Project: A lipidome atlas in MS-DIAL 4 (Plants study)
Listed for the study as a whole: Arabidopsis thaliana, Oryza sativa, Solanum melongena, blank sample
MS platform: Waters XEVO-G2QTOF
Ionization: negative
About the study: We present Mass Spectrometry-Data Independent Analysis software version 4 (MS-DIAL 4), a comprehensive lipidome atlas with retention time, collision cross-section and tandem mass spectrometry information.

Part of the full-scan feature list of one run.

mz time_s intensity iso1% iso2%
812.551 263 8.7e2 - -
767.545 263 8.2e2 - -
816.552 265 3.9e3 56 -
729.532 265 1.0e3 - -
799.559 266 2.1e4 53 15
804.578 266 1.2e4 52 17
789.529 266 4.1e3 45 55
913.538 266 3.4e3 - -
989.645 268 1.4e3 48 -
931.489 268 1.0e3 - -
717.527 268 9.0e2 - -
968.514 269 5.2e3 67 43
951.862 269 1.7e3 - -
951.517 270 4.7e5 75 43
965.533 270 1.2e4 82 43
951.762 270 4.4e3 - -
953.670 270 3.0e3 - -
941.489 270 2.4e3 75 82
1003.470 270 1.5e3 - -
983.518 270 7.8e2 65 -
1095.383 270 7.6e2 - -
1002.541 271 1.0e3 - -
944.507 271 8.6e2 - -
1065.495 273 1.0e4 95 54
990.543 273 2.7e3 71 -
989.541 273 2.2e3 - -
830.594 274 1.3e4 43 17
487.381 274 1.6e3 - -
946.674 275 1.7e3 43 15
820.567 275 8.3e2 - -
825.575 277 3.0e3 67 20
1011.541 277 2.4e3 81 56
815.548 277 1.2e3 - -
856.611 277 9.8e2 - -
1528.134 277 7.3e2 73 -
742.541 277 2.4e4 50 12
1487.076 277 8.0e2 61 -
810.534 278 1.0e3 47 30
1486.096 278 8.1e2 - -
965.643 279 5.9e3 58 19
